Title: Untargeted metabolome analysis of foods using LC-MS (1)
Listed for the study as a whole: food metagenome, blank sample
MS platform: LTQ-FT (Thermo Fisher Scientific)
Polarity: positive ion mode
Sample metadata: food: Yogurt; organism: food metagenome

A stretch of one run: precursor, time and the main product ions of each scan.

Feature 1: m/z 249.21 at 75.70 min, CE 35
mz[114.881]=999
mz[174.946]=585
mz[116.992]=368
mz[193.210]=317
mz[191.053]=210
mz[231.188]=145
mz[137.069]=138
mz[228.964]=126
mz[203.073]=119
mz[100.967]=106

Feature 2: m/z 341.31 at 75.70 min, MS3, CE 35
mz[323.337]=999
mz[251.138]=172
mz[209.491]=129
mz[233.258]=120
mz[121.085]=104
mz[144.012]=90
mz[255.317]=85
mz[247.517]=77
mz[201.288]=57
mz[149.184]=56

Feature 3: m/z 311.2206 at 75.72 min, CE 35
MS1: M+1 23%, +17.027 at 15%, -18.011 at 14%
mz[293.185]=999
mz[275.163]=104
mz[253.118]=35
mz[155.010]=29
mz[169.066]=26
mz[195.042]=22
mz[233.129]=19
mz[211.135]=19
mz[257.248]=19
mz[283.135]=19

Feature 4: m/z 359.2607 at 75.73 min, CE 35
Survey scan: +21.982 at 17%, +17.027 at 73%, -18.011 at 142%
mz[341.265]=999
mz[251.266]=128
mz[265.289]=79
mz[323.076]=72
mz[195.137]=30
mz[350.197]=27
mz[342.194]=24
mz[245.195]=24
mz[339.056]=20
mz[316.076]=20

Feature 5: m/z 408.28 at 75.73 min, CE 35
mz[390.338]=999
mz[341.314]=355
mz[355.012]=257
mz[372.963]=240
mz[323.255]=103
mz[149.157]=72
mz[359.280]=72
mz[391.233]=62
mz[373.688]=53
mz[297.198]=52

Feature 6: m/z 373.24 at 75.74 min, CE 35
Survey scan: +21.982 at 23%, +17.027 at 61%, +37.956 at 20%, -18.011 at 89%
mz[355.197]=999
mz[337.234]=410
mz[279.330]=188
mz[281.194]=162
mz[265.288]=162
mz[251.278]=104
mz[321.051]=91
mz[297.309]=76
mz[269.277]=71
mz[200.990]=70

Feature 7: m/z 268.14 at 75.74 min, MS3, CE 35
mz[212.131]=999
mz[252.067]=91
mz[184.034]=11

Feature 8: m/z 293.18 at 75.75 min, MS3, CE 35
mz[275.212]=999
mz[265.222]=220
mz[196.760]=196
mz[207.015]=184
mz[235.340]=167
mz[257.357]=152
mz[251.183]=128
mz[215.213]=125
mz[209.262]=122
mz[233.184]=101

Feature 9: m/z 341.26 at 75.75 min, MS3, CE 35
mz[323.256]=999
mz[251.291]=302
mz[305.117]=142
mz[159.013]=110
mz[121.092]=95
mz[239.012]=93
mz[247.423]=88
mz[233.332]=81
mz[187.212]=72
mz[107.254]=68

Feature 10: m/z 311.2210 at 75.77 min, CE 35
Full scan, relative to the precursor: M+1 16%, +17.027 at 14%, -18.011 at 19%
mz[293.288]=999
mz[252.974]=111
mz[275.037]=81
mz[250.899]=73
mz[227.258]=45
mz[275.729]=38
mz[264.985]=31
mz[184.898]=23
mz[283.205]=19
mz[270.094]=18

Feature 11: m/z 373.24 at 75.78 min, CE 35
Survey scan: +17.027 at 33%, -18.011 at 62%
mz[355.209]=999
mz[342.238]=207
mz[279.208]=141
mz[220.811]=138
mz[229.055]=117
mz[254.246]=93
mz[281.223]=71
mz[337.284]=64
mz[230.934]=60
mz[159.030]=60

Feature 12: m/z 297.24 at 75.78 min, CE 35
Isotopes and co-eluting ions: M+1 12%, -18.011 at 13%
mz[279.310]=999
mz[239.107]=115
mz[261.224]=58
mz[197.129]=46
mz[203.183]=27
mz[237.270]=26
mz[243.235]=26
mz[211.165]=25
mz[138.962]=22
mz[253.069]=20

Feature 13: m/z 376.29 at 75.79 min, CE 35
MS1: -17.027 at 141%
mz[359.148]=999
mz[346.138]=867
mz[358.142]=570
mz[341.238]=511
mz[340.288]=424
mz[323.236]=333
mz[291.156]=241
mz[301.056]=179
mz[309.147]=173
mz[154.937]=147

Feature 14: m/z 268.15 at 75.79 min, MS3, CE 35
mz[212.062]=999
mz[252.104]=100
mz[184.078]=17
mz[166.182]=12
mz[121.066]=11

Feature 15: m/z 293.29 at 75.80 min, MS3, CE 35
mz[275.319]=999
mz[235.128]=178
mz[153.180]=74
mz[257.013]=72
mz[164.819]=70
mz[265.356]=70
mz[237.025]=61
mz[217.477]=60
mz[251.071]=57
mz[232.960]=53

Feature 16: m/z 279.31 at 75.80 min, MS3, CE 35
mz[261.224]=999
mz[237.041]=263
mz[237.644]=201
mz[183.035]=179
mz[243.232]=168
mz[221.159]=162
mz[251.219]=154
mz[225.116]=108
mz[233.282]=106
mz[135.061]=102

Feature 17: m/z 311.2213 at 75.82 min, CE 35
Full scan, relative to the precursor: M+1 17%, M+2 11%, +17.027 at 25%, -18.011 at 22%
mz[293.267]=999
mz[275.280]=104
mz[253.177]=44
mz[211.049]=35
mz[250.877]=28
mz[225.084]=22
mz[269.955]=22
mz[195.166]=20
mz[301.998]=17
mz[265.096]=16

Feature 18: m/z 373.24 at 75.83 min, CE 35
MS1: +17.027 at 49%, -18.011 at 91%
mz[355.272]=999
mz[279.242]=334
mz[337.170]=192
mz[354.279]=184
mz[356.257]=98
mz[287.690]=85
mz[339.236]=83
mz[214.923]=70
mz[331.015]=69
mz[229.274]=66

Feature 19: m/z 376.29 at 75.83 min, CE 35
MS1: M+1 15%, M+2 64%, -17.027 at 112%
mz[359.314]=999
mz[341.417]=998
mz[340.723]=834
mz[291.257]=382
mz[192.843]=252
mz[366.770]=220
mz[355.683]=183
mz[334.937]=180
mz[319.065]=173
mz[249.947]=156

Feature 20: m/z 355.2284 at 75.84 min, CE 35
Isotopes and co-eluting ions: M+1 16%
mz[337.339]=999
mz[313.775]=219
mz[319.327]=61
mz[338.255]=46
mz[255.307]=42
mz[253.100]=40
mz[203.129]=37
mz[332.129]=35
mz[188.899]=34
mz[227.185]=31

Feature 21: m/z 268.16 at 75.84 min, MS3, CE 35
mz[212.131]=999
mz[252.159]=73

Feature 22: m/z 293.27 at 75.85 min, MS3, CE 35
mz[275.128]=999
mz[235.150]=296
mz[265.208]=277
mz[209.209]=91
mz[257.052]=86
mz[273.066]=68
mz[221.298]=63
mz[249.239]=53
mz[183.215]=53
mz[111.054]=51

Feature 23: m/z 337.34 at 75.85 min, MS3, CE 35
mz[319.229]=999
mz[195.118]=319
mz[275.472]=202
mz[241.272]=157
mz[265.202]=145
mz[255.179]=142
mz[194.010]=141
mz[243.221]=108
mz[230.970]=103
mz[199.151]=102

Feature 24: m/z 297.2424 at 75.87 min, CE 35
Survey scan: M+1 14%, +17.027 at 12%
mz[279.237]=999
mz[239.209]=96
mz[253.052]=78
mz[169.059]=50
mz[197.092]=48
mz[237.065]=48
mz[221.232]=29
mz[193.070]=29
mz[243.143]=26
mz[287.757]=26

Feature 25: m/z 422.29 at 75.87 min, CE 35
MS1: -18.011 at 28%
mz[404.466]=999
mz[337.199]=846
mz[386.653]=476
mz[372.992]=401
mz[355.148]=336
mz[265.269]=220
mz[405.372]=214
mz[297.162]=183
mz[253.141]=167
mz[227.151]=157

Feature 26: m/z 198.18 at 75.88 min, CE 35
mz[97.040]=999
mz[180.138]=530
mz[107.014]=456
mz[82.879]=435
mz[94.857]=428
mz[92.902]=388
mz[128.066]=351
mz[120.945]=345
mz[162.967]=330
mz[71.958]=278

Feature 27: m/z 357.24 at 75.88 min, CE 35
mz[339.272]=999
mz[321.357]=162
mz[315.866]=147
mz[322.174]=61
mz[329.783]=40
mz[275.163]=36
mz[233.082]=21
mz[326.310]=20
mz[142.961]=18
mz[173.967]=18

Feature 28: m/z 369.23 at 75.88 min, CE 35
mz[351.302]=999
mz[281.052]=358
mz[327.278]=206
mz[221.257]=143
mz[178.124]=106
mz[267.199]=98
mz[253.304]=92
mz[150.846]=78
mz[225.254]=68
mz[313.257]=67

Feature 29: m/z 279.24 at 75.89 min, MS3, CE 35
mz[261.329]=999
mz[221.112]=972
mz[243.366]=707
mz[237.331]=483
mz[197.124]=415
mz[209.454]=387
mz[232.890]=385
mz[168.931]=351
mz[161.141]=311
mz[257.524]=221

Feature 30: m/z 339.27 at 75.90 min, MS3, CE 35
mz[321.290]=999
mz[245.360]=83
mz[119.157]=63
mz[201.120]=47
mz[285.353]=47
mz[297.393]=34
mz[168.215]=33
mz[257.186]=33
mz[121.087]=27
mz[196.805]=26

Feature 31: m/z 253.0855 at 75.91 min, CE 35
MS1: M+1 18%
mz[151.033]=999
mz[235.198]=424
mz[238.085]=270
mz[225.226]=165
mz[129.000]=135
mz[179.184]=130
mz[217.215]=100
mz[197.139]=65
mz[151.983]=61
mz[239.020]=43

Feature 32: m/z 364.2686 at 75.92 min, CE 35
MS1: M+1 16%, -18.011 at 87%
mz[346.424]=999
mz[347.207]=405
mz[305.177]=365
mz[329.196]=106
mz[277.141]=103
mz[193.079]=100
mz[163.137]=98
mz[165.159]=79
mz[300.928]=75
mz[167.047]=72

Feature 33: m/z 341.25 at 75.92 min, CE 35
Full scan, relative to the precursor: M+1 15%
mz[323.240]=999
mz[245.221]=30
mz[305.254]=20
mz[135.132]=19
mz[295.026]=18
mz[146.822]=18
mz[161.030]=17
mz[210.967]=14
mz[109.034]=14
mz[175.091]=13

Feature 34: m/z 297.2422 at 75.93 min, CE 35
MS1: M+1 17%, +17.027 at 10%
mz[279.192]=999
mz[239.271]=165
mz[261.208]=83
mz[197.050]=53
mz[141.006]=42
mz[139.126]=35
mz[255.072]=31
mz[242.970]=31
mz[183.073]=30
mz[257.164]=28

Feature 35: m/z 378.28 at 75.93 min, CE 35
mz[360.302]=999
mz[293.189]=324
mz[361.025]=296
mz[342.344]=221
mz[358.828]=203
mz[336.934]=187
mz[218.954]=174
mz[289.035]=172
mz[125.007]=144
mz[136.946]=142

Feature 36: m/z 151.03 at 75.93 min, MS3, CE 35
mz[95.075]=999
mz[136.905]=818

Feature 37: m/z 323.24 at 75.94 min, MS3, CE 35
mz[305.240]=999
mz[183.102]=273
mz[245.375]=269
mz[247.141]=194
mz[169.072]=151
mz[295.452]=133
mz[279.391]=122
mz[135.066]=106
mz[249.161]=98
mz[223.210]=94

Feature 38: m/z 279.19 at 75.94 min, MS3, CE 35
mz[261.198]=999
mz[243.075]=453
mz[221.250]=449
mz[236.921]=283
mz[187.325]=230
mz[165.048]=198
mz[203.428]=159
mz[173.179]=127
mz[119.086]=125
mz[146.921]=119

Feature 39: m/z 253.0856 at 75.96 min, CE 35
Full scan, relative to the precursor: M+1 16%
mz[151.050]=999
mz[235.222]=419
mz[225.186]=176
mz[238.053]=159
mz[211.077]=117
mz[128.956]=101
mz[217.110]=84
mz[231.898]=78
mz[197.067]=68
mz[167.071]=60

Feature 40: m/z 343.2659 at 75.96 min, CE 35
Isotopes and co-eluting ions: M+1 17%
mz[325.244]=999
mz[307.285]=29
mz[247.151]=19

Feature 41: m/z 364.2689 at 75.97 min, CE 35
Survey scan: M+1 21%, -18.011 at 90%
mz[346.290]=999
mz[347.263]=728
mz[305.230]=686
mz[203.105]=244
mz[328.674]=183
mz[295.110]=166
mz[332.369]=130
mz[112.896]=125
mz[121.124]=119
mz[323.099]=111

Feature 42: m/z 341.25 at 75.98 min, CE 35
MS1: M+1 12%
mz[323.288]=999
mz[247.224]=35
mz[305.345]=24
mz[295.214]=22
mz[245.057]=17
mz[135.022]=15
mz[297.332]=14
mz[146.843]=14
mz[216.995]=13
mz[239.283]=12

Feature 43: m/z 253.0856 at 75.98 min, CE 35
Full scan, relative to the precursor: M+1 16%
mz[151.054]=999
mz[235.107]=443
mz[236.170]=340
mz[237.976]=317
mz[152.080]=238
mz[182.915]=202
mz[218.155]=180
mz[226.080]=135
mz[217.193]=121
mz[154.966]=118

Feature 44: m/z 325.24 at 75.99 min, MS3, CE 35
mz[307.301]=999
mz[247.140]=374
mz[183.070]=79
mz[222.941]=73
mz[251.184]=72
mz[165.007]=69
mz[211.108]=69
mz[122.847]=65
mz[155.016]=64
mz[243.419]=59

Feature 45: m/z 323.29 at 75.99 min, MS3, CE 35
mz[305.304]=999
mz[245.193]=406
mz[182.952]=282
mz[247.220]=221
mz[295.161]=152
mz[197.149]=140
mz[267.305]=137
mz[169.066]=123
mz[287.370]=118
mz[135.170]=115

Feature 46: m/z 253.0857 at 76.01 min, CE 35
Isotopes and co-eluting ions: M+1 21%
mz[151.074]=999
mz[253.086]=463
mz[235.254]=397
mz[238.123]=223
mz[217.095]=167
mz[225.109]=166
mz[129.010]=127
mz[211.145]=96
mz[167.001]=72
mz[151.947]=72

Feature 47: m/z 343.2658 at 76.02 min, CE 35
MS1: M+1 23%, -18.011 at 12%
mz[325.235]=999
mz[307.233]=42

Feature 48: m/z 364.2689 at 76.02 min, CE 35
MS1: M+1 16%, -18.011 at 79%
mz[347.194]=999
mz[346.216]=736
mz[305.189]=456
mz[345.228]=252
mz[273.254]=163
mz[237.176]=144
mz[151.017]=141
mz[163.022]=132
mz[311.369]=130
mz[183.122]=129

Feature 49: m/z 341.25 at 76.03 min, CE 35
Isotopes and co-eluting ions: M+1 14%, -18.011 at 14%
mz[323.288]=999
mz[247.295]=35
mz[120.906]=23
mz[134.946]=21
mz[158.975]=19
mz[299.146]=16
mz[341.248]=14
mz[161.104]=14
mz[253.245]=13
mz[331.997]=12

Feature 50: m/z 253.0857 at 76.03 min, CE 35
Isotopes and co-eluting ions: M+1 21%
mz[151.069]=999
mz[237.992]=454
mz[236.267]=336
mz[152.059]=271
mz[218.185]=268
mz[226.087]=168
mz[239.079]=127
mz[225.271]=119
mz[129.058]=113
mz[129.980]=65

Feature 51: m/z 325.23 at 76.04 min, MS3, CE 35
mz[307.304]=999
mz[247.173]=214
mz[151.035]=126
mz[123.097]=122
mz[183.060]=99
mz[168.877]=66
mz[156.957]=62
mz[225.013]=55
mz[243.322]=53
mz[172.963]=42

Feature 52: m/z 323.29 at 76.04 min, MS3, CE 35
mz[305.329]=999
mz[183.083]=340
mz[245.262]=288
mz[247.410]=288
mz[135.081]=164
mz[209.203]=145
mz[197.037]=138
mz[239.180]=128
mz[154.961]=119
mz[295.305]=113

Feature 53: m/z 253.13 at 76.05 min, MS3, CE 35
mz[151.106]=999

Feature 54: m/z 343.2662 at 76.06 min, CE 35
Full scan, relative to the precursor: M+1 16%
mz[325.237]=999
mz[307.167]=32

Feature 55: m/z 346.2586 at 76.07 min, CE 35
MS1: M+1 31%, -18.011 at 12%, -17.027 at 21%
mz[328.253]=999
mz[293.206]=450
mz[235.268]=285
mz[329.339]=266
mz[311.015]=264
mz[275.230]=150
mz[143.036]=135
mz[206.967]=94
mz[227.188]=86
mz[254.119]=71

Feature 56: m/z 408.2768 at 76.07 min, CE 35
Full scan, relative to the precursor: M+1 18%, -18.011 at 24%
mz[390.362]=999
mz[345.179]=452
mz[391.166]=243
mz[323.397]=222
mz[366.198]=205
mz[354.944]=196
mz[372.362]=180
mz[337.301]=146
mz[359.157]=141
mz[361.402]=140

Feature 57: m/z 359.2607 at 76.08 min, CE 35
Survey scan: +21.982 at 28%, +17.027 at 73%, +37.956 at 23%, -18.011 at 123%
mz[341.224]=999
mz[251.301]=159
mz[323.313]=79
mz[265.115]=60
mz[151.092]=35
mz[191.209]=34
mz[210.994]=30
mz[232.989]=27
mz[315.387]=27
mz[177.037]=25

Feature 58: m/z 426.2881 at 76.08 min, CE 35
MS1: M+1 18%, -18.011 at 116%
mz[408.157]=999
mz[409.211]=248
mz[385.470]=222
mz[410.761]=143
mz[387.103]=141
mz[381.239]=141
mz[146.843]=121
mz[372.150]=120
mz[168.845]=116
mz[414.804]=115

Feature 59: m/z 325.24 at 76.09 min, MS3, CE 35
mz[307.334]=999
mz[247.234]=260
mz[225.243]=109
mz[211.166]=64
mz[171.182]=61
mz[109.058]=48
mz[146.912]=42
mz[229.267]=42
mz[163.267]=41
mz[129.090]=40

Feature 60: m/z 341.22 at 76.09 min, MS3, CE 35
mz[323.342]=999
mz[251.320]=440
mz[158.769]=99
mz[233.166]=86
mz[263.294]=65
mz[135.094]=61
mz[203.107]=59
mz[200.902]=57
mz[187.142]=56
mz[123.084]=50

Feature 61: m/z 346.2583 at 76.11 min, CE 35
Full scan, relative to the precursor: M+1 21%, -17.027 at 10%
mz[328.155]=999
mz[329.110]=668
mz[275.331]=621
mz[293.222]=617
mz[210.937]=288
mz[241.081]=281
mz[310.328]=272
mz[327.100]=270
mz[314.899]=253
mz[305.173]=248

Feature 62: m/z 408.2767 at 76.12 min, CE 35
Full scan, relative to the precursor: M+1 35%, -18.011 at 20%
mz[390.849]=999
mz[355.108]=444
mz[373.259]=340
mz[359.350]=241
mz[170.972]=237
mz[372.406]=222
mz[367.310]=209
mz[282.993]=126
mz[295.188]=122
mz[281.296]=107

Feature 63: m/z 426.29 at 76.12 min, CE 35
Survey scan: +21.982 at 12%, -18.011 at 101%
mz[408.133]=999
mz[399.371]=264
mz[192.993]=198
mz[416.856]=150
mz[265.261]=144
mz[296.801]=128
mz[373.212]=108
mz[312.380]=70
mz[202.859]=66
mz[409.320]=66

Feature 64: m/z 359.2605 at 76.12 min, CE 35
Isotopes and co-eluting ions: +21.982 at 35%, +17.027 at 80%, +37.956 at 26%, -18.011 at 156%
mz[341.252]=999
mz[265.287]=54
mz[247.261]=53
mz[313.205]=28
mz[157.006]=27
mz[252.959]=20
mz[305.236]=20
mz[338.378]=19
mz[150.962]=18
mz[239.246]=15

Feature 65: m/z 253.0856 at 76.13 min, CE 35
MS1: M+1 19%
mz[150.994]=999
mz[235.194]=626
mz[236.214]=414
mz[224.974]=214
mz[217.250]=202
mz[225.907]=202
mz[238.071]=185
mz[212.122]=184
mz[198.094]=175
mz[152.061]=161

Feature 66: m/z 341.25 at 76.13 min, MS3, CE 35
mz[323.337]=999
mz[233.221]=316
mz[196.984]=263
mz[254.317]=253
mz[259.455]=222
mz[284.964]=201
mz[302.030]=168
mz[305.429]=149
mz[187.165]=138
mz[120.744]=111

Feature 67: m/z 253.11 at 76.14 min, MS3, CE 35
mz[238.095]=999
mz[141.006]=899

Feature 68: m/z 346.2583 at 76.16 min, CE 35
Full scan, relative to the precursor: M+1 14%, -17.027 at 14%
mz[328.199]=999
mz[293.207]=665
mz[329.114]=519
mz[275.201]=297
mz[108.965]=158
mz[279.252]=154
mz[235.251]=146
mz[325.349]=124
mz[297.116]=124
mz[315.194]=114

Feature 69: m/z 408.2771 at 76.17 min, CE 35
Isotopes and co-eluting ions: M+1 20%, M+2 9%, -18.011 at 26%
mz[390.456]=999
mz[355.215]=221
mz[201.051]=218
mz[323.182]=208
mz[372.785]=198
mz[337.240]=191
mz[356.234]=179
mz[227.076]=150
mz[298.968]=136
mz[356.874]=128

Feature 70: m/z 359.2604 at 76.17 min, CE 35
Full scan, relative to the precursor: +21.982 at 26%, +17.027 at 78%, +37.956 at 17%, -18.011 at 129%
mz[341.232]=999
mz[251.194]=213
mz[310.018]=66
mz[328.300]=66
mz[247.304]=61
mz[313.178]=61
mz[350.386]=46
mz[323.320]=42
mz[310.830]=42
mz[135.059]=39

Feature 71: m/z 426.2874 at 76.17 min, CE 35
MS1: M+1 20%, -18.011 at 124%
mz[408.158]=999
mz[263.201]=164
mz[385.462]=155
mz[403.310]=107
mz[339.333]=92
mz[380.369]=69
mz[382.704]=61
mz[377.141]=57
mz[281.138]=56
mz[395.393]=54

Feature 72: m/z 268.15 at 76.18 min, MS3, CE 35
mz[212.049]=999
mz[252.186]=70
mz[156.040]=13

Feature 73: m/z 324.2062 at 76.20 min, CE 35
mz[268.175]=999
mz[306.189]=15
mz[212.142]=12
mz[308.365]=11

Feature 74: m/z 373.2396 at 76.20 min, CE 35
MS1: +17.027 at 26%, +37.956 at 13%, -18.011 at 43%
mz[355.271]=999
mz[279.126]=278
mz[281.320]=193
mz[265.166]=98
mz[172.955]=89
mz[239.265]=83
mz[317.269]=77
mz[261.255]=68
mz[211.050]=59
mz[225.108]=58

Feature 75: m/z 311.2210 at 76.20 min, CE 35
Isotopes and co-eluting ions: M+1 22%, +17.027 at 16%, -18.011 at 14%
mz[293.258]=999
mz[275.109]=98
mz[143.115]=97
mz[253.046]=61
mz[232.945]=51
mz[195.043]=36
mz[241.145]=27
mz[127.084]=26
mz[269.920]=25
mz[228.150]=15

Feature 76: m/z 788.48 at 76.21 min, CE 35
mz[771.262]=999
mz[770.061]=250
mz[697.962]=242
mz[444.995]=225
mz[607.458]=171
mz[727.183]=151
mz[402.962]=130
mz[297.305]=125
mz[357.222]=104
mz[448.734]=102

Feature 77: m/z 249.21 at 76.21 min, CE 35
mz[173.146]=999
mz[230.996]=344
mz[116.914]=137
mz[221.232]=93
mz[175.164]=90
mz[240.281]=60
mz[207.155]=48
mz[191.010]=44
mz[134.992]=30
mz[212.811]=29

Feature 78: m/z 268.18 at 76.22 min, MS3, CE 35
mz[212.058]=999
mz[252.118]=27
mz[183.914]=15
mz[196.268]=11

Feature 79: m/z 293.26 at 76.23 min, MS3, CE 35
mz[275.111]=999
mz[257.230]=167
mz[235.164]=164
mz[233.152]=126
mz[205.141]=91
mz[239.419]=82
mz[197.299]=41
mz[141.302]=41
mz[176.966]=38
mz[286.169]=36

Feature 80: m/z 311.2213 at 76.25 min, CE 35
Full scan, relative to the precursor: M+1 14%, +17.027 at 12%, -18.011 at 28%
mz[293.215]=999
mz[275.172]=148
mz[253.023]=57
mz[227.245]=35
mz[293.836]=30
mz[283.194]=30
mz[155.130]=26
mz[239.027]=25
mz[211.037]=24
mz[301.807]=23

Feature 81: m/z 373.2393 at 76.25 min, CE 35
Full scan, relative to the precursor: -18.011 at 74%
mz[355.342]=999
mz[364.058]=255
mz[279.266]=227
mz[281.335]=181
mz[337.254]=177
mz[275.188]=108
mz[258.739]=103
mz[316.717]=92
mz[265.286]=87
mz[250.059]=80

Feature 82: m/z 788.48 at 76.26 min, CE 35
mz[771.171]=999
mz[771.871]=260
mz[769.908]=109
mz[485.344]=103
mz[472.939]=103
mz[577.875]=87
mz[373.304]=67
mz[264.995]=64
mz[267.127]=56
mz[683.204]=54

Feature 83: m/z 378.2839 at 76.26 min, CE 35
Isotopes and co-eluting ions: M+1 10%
mz[361.032]=999
mz[360.068]=673
mz[342.976]=232
mz[311.133]=177
mz[165.014]=101
mz[288.914]=91
mz[318.241]=88
mz[290.269]=71
mz[347.141]=34
mz[301.204]=34

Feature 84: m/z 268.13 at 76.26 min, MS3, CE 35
mz[212.071]=999
mz[252.199]=71
mz[184.176]=12
mz[119.973]=12

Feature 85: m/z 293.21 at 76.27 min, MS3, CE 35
mz[275.205]=999
mz[235.185]=252
mz[257.219]=113
mz[165.247]=82
mz[209.115]=74
mz[251.226]=71
mz[139.203]=63
mz[216.982]=54
mz[233.256]=52
mz[265.126]=46

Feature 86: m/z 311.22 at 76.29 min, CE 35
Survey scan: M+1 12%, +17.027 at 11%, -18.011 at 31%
mz[293.184]=999
mz[275.329]=118
mz[253.231]=41
mz[197.000]=30
mz[235.172]=30
mz[283.308]=27
mz[209.145]=24
mz[211.008]=24
mz[269.089]=21
mz[154.952]=17

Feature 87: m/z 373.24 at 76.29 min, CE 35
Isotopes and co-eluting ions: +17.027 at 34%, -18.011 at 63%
mz[355.397]=999
mz[337.296]=297
mz[279.347]=253
mz[281.184]=193
mz[327.303]=121
mz[131.016]=98
mz[339.314]=83
mz[356.258]=71
mz[265.162]=66
mz[283.208]=56

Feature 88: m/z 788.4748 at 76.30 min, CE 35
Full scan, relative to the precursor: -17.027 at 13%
mz[771.222]=999
mz[740.706]=165
mz[716.500]=142
mz[397.356]=121
mz[269.324]=109
mz[641.094]=55
mz[684.552]=51
mz[752.432]=50
mz[619.864]=48
mz[295.162]=46

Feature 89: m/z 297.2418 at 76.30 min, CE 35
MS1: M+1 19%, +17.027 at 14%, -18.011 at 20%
mz[279.234]=999
mz[239.162]=88
mz[197.062]=56
mz[251.145]=51
mz[261.113]=33
mz[139.015]=31
mz[237.131]=30
mz[269.116]=27
mz[183.109]=25
mz[98.967]=22

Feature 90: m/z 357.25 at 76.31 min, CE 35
mz[339.257]=999
mz[263.309]=99
mz[245.256]=59
mz[315.727]=29
mz[326.148]=26
mz[256.963]=23
mz[312.197]=19
mz[154.929]=18
mz[206.909]=16
mz[173.041]=15

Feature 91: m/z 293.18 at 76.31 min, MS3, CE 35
mz[275.277]=999
mz[235.200]=188
mz[257.255]=138
mz[209.158]=65
mz[155.208]=60
mz[135.019]=52
mz[152.992]=45
mz[139.041]=43
mz[249.334]=43
mz[189.037]=40

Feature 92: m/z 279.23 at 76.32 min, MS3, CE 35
mz[261.179]=999
mz[221.157]=656
mz[243.121]=386
mz[94.935]=240
mz[146.946]=221
mz[149.079]=214
mz[183.087]=183
mz[168.962]=177
mz[237.086]=165
mz[161.030]=156

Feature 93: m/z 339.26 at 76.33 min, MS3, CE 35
mz[321.245]=999
mz[303.428]=115
mz[254.773]=79
mz[256.403]=55
mz[311.344]=47
mz[245.500]=45
mz[265.152]=42
mz[197.309]=41
mz[258.532]=37
mz[285.240]=36

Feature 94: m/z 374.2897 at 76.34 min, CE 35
mz[358.999]=999
mz[309.001]=191
mz[319.194]=158
mz[287.171]=144
mz[154.866]=124
mz[280.828]=118
mz[239.109]=117
mz[153.070]=116
mz[366.833]=96
mz[292.166]=94

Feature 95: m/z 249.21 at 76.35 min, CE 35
mz[173.003]=999
mz[114.951]=219
mz[116.895]=64
mz[231.009]=62
mz[174.927]=56
mz[189.090]=54
mz[221.077]=23
mz[202.990]=20
mz[163.021]=19
mz[208.081]=19

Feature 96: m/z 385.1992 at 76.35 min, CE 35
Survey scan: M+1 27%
mz[297.181]=999
mz[367.120]=958
mz[325.229]=698
mz[269.011]=561
mz[349.393]=388
mz[177.151]=379
mz[366.254]=378
mz[161.795]=341
mz[251.195]=309
mz[283.230]=284

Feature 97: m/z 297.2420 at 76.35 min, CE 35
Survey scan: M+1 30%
mz[279.232]=999
mz[239.198]=89
mz[197.110]=70
mz[261.292]=38
mz[225.098]=24
mz[251.224]=22
mz[209.078]=21
mz[171.092]=20
mz[287.839]=16
mz[255.052]=13

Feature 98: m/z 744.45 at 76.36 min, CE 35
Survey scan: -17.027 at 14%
mz[727.299]=999
mz[356.952]=77
mz[441.395]=75
mz[269.283]=56
mz[726.484]=54
mz[639.329]=49
mz[672.176]=36
mz[627.743]=35
mz[665.265]=35
mz[546.051]=34

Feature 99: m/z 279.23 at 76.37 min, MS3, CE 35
mz[261.216]=999
mz[221.335]=462
mz[243.106]=436
mz[223.163]=327
mz[117.176]=217
mz[131.122]=213
mz[233.065]=196
mz[119.017]=189
mz[144.323]=188
mz[193.360]=176

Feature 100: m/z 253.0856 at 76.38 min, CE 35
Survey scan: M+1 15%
mz[151.049]=999
mz[235.194]=583
mz[237.915]=292
mz[225.198]=251
mz[217.221]=167
mz[197.232]=121
mz[128.919]=107
mz[211.170]=87
mz[169.129]=64
mz[179.102]=57

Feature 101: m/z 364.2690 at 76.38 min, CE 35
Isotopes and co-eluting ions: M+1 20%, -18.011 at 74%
mz[346.176]=999
mz[305.236]=900
mz[347.177]=761
mz[185.098]=155
mz[203.081]=142
mz[329.093]=128
mz[277.293]=115
mz[235.083]=105
mz[319.785]=105
mz[340.949]=101

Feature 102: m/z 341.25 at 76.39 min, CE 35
mz[323.249]=999
mz[247.155]=38
mz[305.373]=36
mz[299.268]=24
mz[121.084]=23
mz[148.944]=17
mz[146.989]=16
mz[323.977]=14
mz[205.210]=14
mz[263.289]=13

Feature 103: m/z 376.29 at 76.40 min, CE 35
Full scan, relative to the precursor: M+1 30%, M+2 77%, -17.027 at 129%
mz[359.185]=999
mz[341.235]=586
mz[327.150]=360
mz[358.300]=192
mz[345.092]=186
mz[128.125]=176
mz[300.240]=175
mz[325.283]=149
mz[198.920]=114
mz[255.059]=96

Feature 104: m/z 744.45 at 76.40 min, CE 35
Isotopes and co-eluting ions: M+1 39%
mz[727.580]=999
mz[726.923]=541
mz[401.451]=125
mz[595.119]=112
mz[576.944]=86
mz[463.134]=85
mz[683.485]=73
mz[507.198]=64
mz[639.504]=60
mz[623.591]=59

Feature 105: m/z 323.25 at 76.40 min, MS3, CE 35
mz[305.352]=999
mz[247.245]=446
mz[183.047]=395
mz[287.156]=250
mz[171.111]=177
mz[245.193]=174
mz[134.990]=163
mz[197.070]=119
mz[249.743]=106
mz[137.007]=104

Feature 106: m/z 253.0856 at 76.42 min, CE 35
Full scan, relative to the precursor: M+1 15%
mz[150.992]=999
mz[235.093]=362
mz[151.981]=221
mz[238.083]=189
mz[211.226]=100
mz[161.171]=100
mz[231.869]=89
mz[217.230]=65
mz[136.873]=62
mz[193.218]=52

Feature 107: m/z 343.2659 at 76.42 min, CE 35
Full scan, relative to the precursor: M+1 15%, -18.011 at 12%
mz[325.348]=999
mz[307.345]=30

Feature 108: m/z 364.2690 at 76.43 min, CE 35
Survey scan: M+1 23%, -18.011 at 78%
mz[305.161]=999
mz[347.254]=836
mz[346.111]=605
mz[345.401]=204
mz[282.804]=166
mz[237.213]=147
mz[126.878]=140
mz[197.115]=131
mz[140.940]=128
mz[245.172]=123

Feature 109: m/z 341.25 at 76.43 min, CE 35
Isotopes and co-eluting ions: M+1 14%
mz[323.255]=999
mz[247.220]=40
mz[135.089]=28
mz[295.317]=21
mz[299.164]=19
mz[296.967]=19
mz[183.057]=18
mz[305.118]=17
mz[159.018]=17
mz[163.078]=16

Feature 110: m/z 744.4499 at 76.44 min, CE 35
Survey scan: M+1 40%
mz[727.347]=999
mz[269.092]=68
mz[623.451]=56
mz[312.908]=52
mz[441.363]=51
mz[445.161]=40
mz[265.102]=31
mz[235.069]=28
mz[577.482]=27
mz[279.298]=26

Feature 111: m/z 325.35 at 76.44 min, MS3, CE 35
mz[307.223]=999
mz[247.260]=479
mz[171.013]=128
mz[243.245]=74
mz[183.024]=71
mz[211.091]=63
mz[108.995]=58
mz[143.154]=56
mz[289.304]=54
mz[169.139]=48

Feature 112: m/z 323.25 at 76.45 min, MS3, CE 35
mz[304.967]=999
mz[169.173]=590
mz[253.201]=404
mz[182.169]=387
mz[227.129]=383
mz[247.422]=326
mz[287.391]=314
mz[281.114]=311
mz[183.191]=283
mz[163.348]=268

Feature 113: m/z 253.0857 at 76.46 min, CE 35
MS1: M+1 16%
mz[150.973]=999
mz[235.194]=504
mz[238.129]=247
mz[225.070]=126
mz[197.204]=50
mz[211.231]=44
mz[179.096]=43
mz[193.123]=38
mz[183.150]=37
mz[170.901]=37

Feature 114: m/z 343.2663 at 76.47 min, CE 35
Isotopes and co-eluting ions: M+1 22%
mz[325.256]=999
mz[307.239]=50

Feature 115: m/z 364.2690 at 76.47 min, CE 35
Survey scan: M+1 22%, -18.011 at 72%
mz[347.163]=999
mz[346.167]=974
mz[305.108]=743
mz[355.206]=293
mz[332.836]=209
mz[328.261]=167
mz[155.184]=145
mz[235.244]=128
mz[303.279]=114
mz[314.881]=108

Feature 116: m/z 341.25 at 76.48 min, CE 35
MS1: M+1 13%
mz[323.352]=999
mz[247.260]=57
mz[305.334]=35
mz[281.282]=26
mz[121.059]=23
mz[231.181]=16
mz[107.107]=16
mz[125.135]=13
mz[183.094]=13
mz[160.945]=12

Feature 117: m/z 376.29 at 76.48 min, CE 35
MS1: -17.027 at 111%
mz[359.129]=999
mz[341.408]=329
mz[358.388]=263
mz[327.038]=158
mz[255.105]=125
mz[344.882]=64
mz[366.768]=52
mz[179.119]=46
mz[219.213]=40
mz[364.656]=39

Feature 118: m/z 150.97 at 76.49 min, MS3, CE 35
mz[123.048]=999
